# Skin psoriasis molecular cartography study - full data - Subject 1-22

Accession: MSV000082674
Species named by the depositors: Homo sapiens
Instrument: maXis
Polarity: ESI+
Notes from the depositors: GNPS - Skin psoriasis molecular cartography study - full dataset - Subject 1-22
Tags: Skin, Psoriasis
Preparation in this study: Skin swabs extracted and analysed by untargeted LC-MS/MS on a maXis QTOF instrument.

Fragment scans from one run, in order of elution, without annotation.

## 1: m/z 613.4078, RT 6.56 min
strong (>30%): 319.2224 406.2787 595.3975 131.0734 611.4277 395.2753 161.0995 180.1362 293.2261 365.2342 435.2350 496.3538 611.3654 111.1216 291.1329 599.4922 606.8890 197.0891

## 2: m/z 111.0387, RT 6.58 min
strong (>30%): 88.0198 111.0378 87.0064 100.0119

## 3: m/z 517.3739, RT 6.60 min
strong (>30%): 245.1378 517.3690 498.3486 227.1259 107.0872 271.2303 121.0678 481.3465 99.0773 515.7440 509.3531 97.0991 291.2010 219.2088 456.0619 501.3137 228.1366
medium (5-30%): 499.3664

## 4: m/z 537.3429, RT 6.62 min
strong (>30%): 537.3408 535.3292
medium (5-30%): 505.3478 167.1018 152.0755 189.1155 362.2206 445.2335 199.1263 428.2631 353.2009 523.3066 517.7597 358.3153 521.2985 85.0987 431.2963 221.1558

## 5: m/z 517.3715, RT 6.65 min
strong (>30%): 517.3772 117.0990 507.5195 111.1237 304.1826 107.0481 102.0682 126.0989 489.3018 255.0645 508.3305 199.1234 254.1414 191.1152 164.0831 355.1760 203.0700 228.1238

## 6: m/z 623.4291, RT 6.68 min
strong (>30%): 621.3798 623.4384 605.4161 333.2231 296.1954 367.1708 620.4531 613.3738 253.1505 199.0953 129.0760 187.1157 605.8516 607.4502 93.0692 195.1488 393.2939 421.2731

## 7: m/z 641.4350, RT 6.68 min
strong (>30%): 623.4318 137.1332 167.1043 184.0702 109.1044 119.0844 622.3950 625.3878 621.3954 607.3926 213.1149 91.0568 201.1708 453.3332 639.4243 183.1421 187.1059 633.4279

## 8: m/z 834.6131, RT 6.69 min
strong (>30%): 834.6149 831.4673 189.1090 323.2221 832.5071 818.4663 737.9319 205.1150 175.1474 385.1964 479.3711 503.2699 89.0572 139.0808 159.0850 539.3351 117.0884 292.0533

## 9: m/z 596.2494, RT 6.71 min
strong (>30%): 163.0748 193.0874 341.1035
medium (5-30%): 149.0605 105.0336 593.4190 164.0780 150.0604 221.1180 342.1054 173.1299 227.1289 428.2752 177.1116 149.1357 224.1755 293.1855 202.0713

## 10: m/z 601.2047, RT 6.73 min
strong (>30%): 601.2065
medium (5-30%): 415.2560 133.0850 479.1690 567.3600 233.0800 337.2923 381.0889 583.3452 348.1561 331.2408 338.0193 216.1432 310.3117 100.8626 227.1496 421.3340 568.4658

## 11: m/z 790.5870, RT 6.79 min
strong (>30%): 790.5925
medium (5-30%): 397.2348 188.1780 265.1628 245.1463 125.1006 337.2053 249.1403 263.1864 351.2534 544.0546 117.0994 407.2059 104.1048 243.1893 520.8132 216.0943 373.2606

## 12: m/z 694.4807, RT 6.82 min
strong (>30%): 694.4796
medium (5-30%): 660.4276 416.1358 184.0799 692.4338 156.0978 120.0888 223.1232 117.0927 227.1330 470.2614 292.1994 151.0769 165.1315 419.4230 453.3264 648.4816 114.0962

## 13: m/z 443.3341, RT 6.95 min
strong (>30%): 443.3337
medium (5-30%): 259.0326 123.1161 281.2994 408.3394 438.4428 393.2939 404.2423 165.1671 189.1580 423.3087 411.1180 225.1229 343.2220 335.1746 425.2849 235.1681 295.2211

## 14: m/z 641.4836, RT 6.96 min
strong (>30%): 639.4183 271.1672 469.2949 605.4161 287.2117 435.3318 371.2311 106.0754 239.1435 133.0870 147.1202 225.0841 230.7956 125.1338 133.1003 153.1215 319.2349 451.2897

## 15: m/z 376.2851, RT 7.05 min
strong (>30%): 376.2863 89.0616
medium (5-30%): 195.1229 191.1404 178.1252 255.1825 302.2458 97.1012 147.1084 107.0833 208.1357 149.1262 235.1990 301.0914 255.2079 162.1259 322.0584 183.2127

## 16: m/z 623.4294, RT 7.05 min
strong (>30%): 621.3958 620.4451 621.4394 253.1695 245.0780 435.3333 155.1110 491.3145 341.2257 391.2552 410.2486 491.1118 159.1177 174.1335 165.1138 237.1604 245.1372 381.2108

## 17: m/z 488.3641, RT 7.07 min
strong (>30%): 488.3641 391.3448 133.1048
medium (5-30%): 121.1019 279.1700 95.0552 227.1322 275.2776 110.9815 196.0805 129.0920 408.3742 213.9489 97.0640 485.3426 161.0998 205.1066 362.3495

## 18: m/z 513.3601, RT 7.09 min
strong (>30%): 173.1301 435.3192 305.1580 255.1744 453.3381 481.3318 183.1022 495.3411 185.1253 179.1061 137.1301 264.1677 405.2866 125.0650 271.1896 272.1956 177.1624 510.3520

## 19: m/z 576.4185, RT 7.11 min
strong (>30%): 576.4175 413.3830
medium (5-30%): 395.3761 396.3820 414.3853 510.8347 179.1425 205.1263 177.1366 191.1373 574.4731 557.4246 338.2096 329.1496 149.1357 374.7095 215.1687 372.1396

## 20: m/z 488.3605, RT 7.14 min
strong (>30%): 488.3664
medium (5-30%): 391.3568 149.1333 365.2573 470.4594 139.1159 210.2688 163.1154 193.1268 395.3309 397.1869 453.3579 123.1139 143.1087 327.2744 431.6594 451.3574 101.0644

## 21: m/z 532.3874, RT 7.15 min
strong (>30%): 532.3851 452.3912 435.3698 529.3546 530.3672 403.9507 436.3709 249.1495 187.1131 434.3068 201.1499 188.1233 370.3164 117.0862 530.2095
medium (5-30%): 328.1693 205.1221 243.1364

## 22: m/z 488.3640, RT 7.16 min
strong (>30%): 488.3636 451.3389 92.0612
medium (5-30%): 292.2840 144.0714 429.3287 150.1058 95.0593 127.0602 183.1090 199.0756 315.1667 293.2104 359.2562 395.3307 319.0501 408.7391 412.4006

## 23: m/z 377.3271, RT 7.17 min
strong (>30%): 195.1221 89.0581 377.3302 151.0963 133.0831 298.2070 220.1368 95.0511 137.0903 348.6979 239.1632
medium (5-30%): 236.0498 337.1829 355.0934 145.1017 295.2585 363.3296 177.1153

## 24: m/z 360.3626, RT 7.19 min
strong (>30%): 360.3587 268.2995
medium (5-30%): 163.0800 269.3033 325.1687 151.1451 231.1821 353.2338 95.0840 343.1811 358.3641 277.2527 301.1974 345.2096 355.2130 321.2445 120.1147 226.9458

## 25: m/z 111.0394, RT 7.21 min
strong (>30%): 88.0251 96.0110 97.0128 99.0104 92.9426 109.0151

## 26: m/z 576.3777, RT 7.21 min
strong (>30%): 397.3452 496.4135 398.3539
medium (5-30%): 415.3601 501.3653 291.1951 299.1036 147.1201 365.2631 367.2797 271.2056 395.3465 107.0480 105.0663 399.3607 481.4106 283.1796 361.6679

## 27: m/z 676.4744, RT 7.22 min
strong (>30%): 623.4292 531.3220 439.3714 139.0736 423.2459 349.2569 435.3276 123.1491 674.4458 137.1313 271.2383 640.4213 165.0751 634.3635 133.0839 141.0994 153.0870 338.1874

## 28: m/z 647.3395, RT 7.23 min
strong (>30%): 647.3405
medium (5-30%): 527.3907 645.4380 645.4183 189.1636 195.1266 531.3913 645.4097 191.1099 325.2983 177.1578 183.1344 288.0682 493.3693 511.3139 137.1347 229.1226 459.3794

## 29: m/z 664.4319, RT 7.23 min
strong (>30%): 584.4700 337.1102 662.3884 155.1083 177.1078 567.4507 607.3697 585.4804 232.1356 225.1141 664.4415 508.2501 111.1170 189.1209 286.2895 381.2025 586.4758 644.4211

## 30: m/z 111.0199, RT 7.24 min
strong (>30%): 79.0165 87.0036 106.0099 100.0100 92.9503
medium (5-30%): 98.8563

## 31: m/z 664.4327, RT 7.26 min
strong (>30%): 584.4738 664.4227 648.4459 424.3390 662.4504 203.1070 227.1379 662.9229 661.4124 213.9487 449.3283 461.3841 163.1474 207.1786 549.3251 179.0725 185.1373 179.1186

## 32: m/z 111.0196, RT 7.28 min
strong (>30%): 99.0105 88.0078 87.0017 97.0247 96.0091 98.1342
medium (5-30%): 108.9695 104.9401

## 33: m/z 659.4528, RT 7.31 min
strong (>30%): 625.4435 641.4434 657.4362 151.1111 163.0815 190.1328 123.1132 191.1841 143.1116 657.9114 209.1491 644.4835 395.2600 160.1172 190.1712 659.4534 625.5330 225.1500

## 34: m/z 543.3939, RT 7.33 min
strong (>30%): 534.8831 89.0618 222.9924 121.1083 201.1545 239.1941 155.1801 355.2885 507.3585 147.0383 261.2258 127.1477 221.1971 365.2725 209.1190 233.1058 325.3090 98.1047

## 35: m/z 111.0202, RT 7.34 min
strong (>30%): 87.0036 99.0204 109.0152 97.0297 100.0080 92.0975

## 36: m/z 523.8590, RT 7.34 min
strong (>30%): 133.0833 221.1350 513.3648 287.1902 512.9127 408.2372 507.3271 515.8653 177.1158 183.0967 243.1643 486.3295 308.2318 515.3447 521.3942 443.3016 269.2190 95.0861

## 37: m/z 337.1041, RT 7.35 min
strong (>30%): 337.1009 109.0650 215.1833 202.9766
medium (5-30%): 320.7748 215.1221 261.0234 145.1089 175.0920 335.2621 302.0368 294.9958 311.1565 303.3026 331.1435 227.1289 321.2806
weak (<5%): 176.1511

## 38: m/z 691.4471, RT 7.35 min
strong (>30%): 691.4460 674.4273 689.4268 234.9883 261.1744 178.1036 230.0925 327.1617 228.1337 353.2343 355.1798 197.0418 553.3535 102.0682 175.0973 454.3441 245.1420 143.1115

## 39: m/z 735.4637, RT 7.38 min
strong (>30%): 93.0692 733.4628 413.2090 732.4688 732.5309 255.0553 227.1250 501.2250 117.0906 155.1062 463.2910 381.1988 664.4597 531.9324 535.2939 169.0994 137.1347 253.1318

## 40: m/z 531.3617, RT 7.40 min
strong (>30%): 337.2345 475.3839 278.2274 331.6721 513.3228 149.1334 161.0947 397.3774 175.1290 315.2660 195.1406 395.3708 219.2060 107.0832 245.1338 283.2527 183.0995 188.0934

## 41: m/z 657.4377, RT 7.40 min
strong (>30%): 347.2580 451.3154 469.3382 184.0730 437.3436 99.0798 298.1868 417.3154 177.1156 223.1163 235.1140 253.1507 197.1480 433.3112 153.1045 275.1422 275.1653 639.4468

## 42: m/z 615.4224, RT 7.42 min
strong (>30%): 615.4225 111.1176 166.0935 175.0948 120.0845 99.0779 292.1791 597.4508 89.0610 395.3709 530.3611 111.0694 345.1624 183.0996 343.2593 212.1470 299.1901 431.3007

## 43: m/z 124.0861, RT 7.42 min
strong (>30%): 124.0861
weak (<5%): 75.1112

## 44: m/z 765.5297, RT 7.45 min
strong (>30%): 765.5275
medium (5-30%): 435.3383 137.1325 437.3012 761.5736 135.0823 763.5085 167.0942 189.1110 323.2331 177.1183 263.0962 320.2200 283.2738 424.3322 151.0721 289.1932 413.2375

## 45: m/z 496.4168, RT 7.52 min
strong (>30%): 283.1734 496.4109 479.3990 259.0359 284.1768
medium (5-30%): 195.1279 453.3658 100.0418 452.2702 409.3345 355.2773 107.0872 125.0649 89.0599 111.0798 134.0950 463.3622 420.8530

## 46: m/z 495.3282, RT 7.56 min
strong (>30%): 493.3255 479.3889 479.4223 217.1065 267.1940 245.1462 495.3309 287.1041 299.2484 335.1640 133.0866 221.1351 125.0872 174.1123 426.2783 157.0953 205.1548 354.1130

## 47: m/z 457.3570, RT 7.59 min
strong (>30%): 439.3875 439.3552 421.3254 165.1647 191.1442 422.1837 123.1162 85.1023 133.1047 193.1297 305.2516 143.1044 257.2321 317.0863 338.2098 397.3456 387.3206 440.3476

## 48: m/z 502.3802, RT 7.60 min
strong (>30%): 502.3781
medium (5-30%): 99.0778 500.3339 470.7957 169.1277 97.0658 491.2959 95.0822 173.1299 500.4918 195.0738
weak (<5%): 157.1052 351.8867 96.0870 413.4026 300.1602 308.2980 480.5204

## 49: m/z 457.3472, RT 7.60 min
strong (>30%): 457.3498
medium (5-30%): 133.1057 455.2869 252.7648 217.1884 140.9201 337.7198
weak (<5%): 201.1467 455.3467 229.1376 120.0887 179.1398 340.2380 441.3678 105.0704 283.0660 165.1620 191.1850

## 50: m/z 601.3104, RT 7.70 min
strong (>30%): 601.3087 315.0954
medium (5-30%): 545.2518 427.3530 546.2429 471.1736 131.0712 598.4407 259.0396 499.2478 227.1307 245.9560 599.4564 207.1728 194.0921 293.1753 312.2761 183.0993

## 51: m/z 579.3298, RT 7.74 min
strong (>30%): 262.9950 244.9877 579.3253 577.4064 235.0025 319.0584 523.2563 180.9888 449.1961 282.2272 263.9974 505.2567 163.1474 199.0016 200.0868 231.1159 237.0511 577.5214

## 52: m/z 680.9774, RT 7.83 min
strong (>30%): 133.0847 89.0602 177.1116 679.4525
medium (5-30%): 678.4471 680.9713 662.4466 221.1376 677.9332 111.1153 87.0425 245.1446 252.1633 313.3136 183.0577 634.2887 357.3431 678.9407

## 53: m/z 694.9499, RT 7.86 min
strong (>30%): 693.4374 692.4866 691.9667 694.9488 133.0848 691.4806 363.2580 366.2840 144.1145 188.1083 153.0946 81.0690 193.1214 648.3853 495.3053 515.4056 194.0839 327.2733

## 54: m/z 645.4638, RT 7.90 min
strong (>30%): 645.4715 626.4380 642.4261 227.1286 643.4064 215.1398 243.1676 169.0839 191.1869 201.1691 401.2282 345.2140 643.9185 625.4871 439.3596 161.0417 175.0869 195.0972

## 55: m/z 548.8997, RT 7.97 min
strong (>30%): 133.0883 89.0610 322.2366 309.1822 144.0788 188.1040 205.0809 388.2878 428.2468 540.8985 177.1089 436.7737 548.9025 184.0654 148.0381 111.0484 221.1425 232.1327

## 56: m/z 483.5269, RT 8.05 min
strong (>30%): 133.1308 481.5190 171.1633 89.0879 97.1347 227.2041 125.1414 95.1169 109.1371 189.1802 166.1481 480.9594 481.4558 119.1342 81.0987 254.2292 243.2362 326.3832

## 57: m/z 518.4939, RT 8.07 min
strong (>30%): 483.4496 227.1678 313.3281 245.1808 481.4336
medium (5-30%): 484.4568 189.1465 243.1644 171.1288 482.4427 239.2758 314.3343 125.1171 97.1187 228.1682 246.1939 516.4387 123.1043

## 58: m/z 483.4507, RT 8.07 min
strong (>30%): 483.4514
medium (5-30%): 125.1188 189.1440 107.1010 227.1663 97.1143 171.1313 109.1191 408.6731 172.1383 240.2819
weak (<5%): 169.1490 173.1205 85.1169 241.2815 147.1046 94.0892 96.1113

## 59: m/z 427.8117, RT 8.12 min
strong (>30%): 419.3087 203.1789 96.0890 219.1823 89.0617 307.2588 185.1359 105.0664 136.1192 179.1105 210.1161 307.1786 410.2358 135.1167 247.2391 123.0808 175.1551 165.1672

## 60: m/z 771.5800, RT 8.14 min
strong (>30%): 769.5098 133.0868 159.1039 733.5385 369.2612 459.2258 705.5266 768.5058 222.2420 495.3654 184.0771 659.5641 151.1110 185.1143 193.1544 251.0830 449.3071 127.1477

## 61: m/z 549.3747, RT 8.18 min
strong (>30%): 549.3776 547.3948 547.3528
medium (5-30%): 95.0857 222.1768 341.9527 416.3830 165.0880 253.7265 179.1079 209.0800 159.1175 295.1938 115.0771 197.1060 227.1289 533.4278 405.2663

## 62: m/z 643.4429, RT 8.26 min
strong (>30%): 387.2038 625.4289 199.1002 189.1116 345.2036 227.1264 483.3648 240.2405 191.1812 167.1043 229.1617 355.1985 370.1901 125.1344 203.1891 205.0978 219.0646 325.2838

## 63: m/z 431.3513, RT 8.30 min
strong (>30%): 413.3415 275.2729 95.0822 276.2816 379.7561 431.3467 135.0544 132.0860 211.1259 122.1058 385.3505 163.1444 238.1346 249.2186 429.3803 415.3548 164.9476 93.0673

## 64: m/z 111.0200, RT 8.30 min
strong (>30%): 100.0160

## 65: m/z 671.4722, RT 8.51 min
strong (>30%): 397.2223 227.1278 415.2383 483.3662 653.4622 668.4946 669.4901 228.1266 416.2391 211.0936 669.9615 417.2192
medium (5-30%): 390.3549 654.4585 189.1130 389.3853 642.9222 398.2232

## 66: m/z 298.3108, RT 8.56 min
strong (>30%): 298.3131
medium (5-30%): 257.2732 103.0730 97.1004 149.0850 246.8333 257.2477 275.2612 208.8936 184.8875 291.9517
weak (<5%): 108.9365

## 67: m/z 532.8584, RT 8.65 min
strong (>30%): 532.8614 521.3680
medium (5-30%): 377.2205 395.2243 467.3730 405.3103 144.0787 530.3790 166.0934 276.1553 396.2169 485.1378 333.1819 521.8568 530.8964 232.1295 177.1181 459.3367

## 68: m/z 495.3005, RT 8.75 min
strong (>30%): 495.2968 99.0502 433.2929 355.1428 323.1866 225.1531 232.0722 199.1657 137.0952 477.3192
medium (5-30%): 397.1794 192.7818 90.9754 207.1387 151.0966 236.1328 475.3814 177.1130

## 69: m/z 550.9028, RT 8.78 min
strong (>30%): 115.1122 550.9042 243.1813 173.1553 81.0312 174.1565 542.3920 233.1710 543.3876
medium (5-30%): 231.1967 301.7135 549.3555 185.1353 548.3960 214.1531 427.3079 189.1146 475.3451

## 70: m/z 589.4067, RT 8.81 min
strong (>30%): 589.4072
medium (5-30%): 333.1662 587.4009 409.3461 553.3727 459.4139 474.3166 235.1410 159.1126 586.8739 233.0787 141.0902 252.0639 233.1151 316.1562 405.2668 531.3971 308.1100

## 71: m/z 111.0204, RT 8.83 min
strong (>30%): 109.0154

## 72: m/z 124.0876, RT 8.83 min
strong (>30%): 124.0875
medium (5-30%): 85.9131

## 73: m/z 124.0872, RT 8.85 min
strong (>30%): 124.0869
medium (5-30%): 105.9548

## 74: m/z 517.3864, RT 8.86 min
strong (>30%): 517.3828 261.1442
medium (5-30%): 124.0799 101.0666 345.7981 373.2070 179.1507 213.1530 178.0959 515.2888 301.1086 194.1312 496.8776 95.0455 412.2602 453.3537 515.3876 271.0490
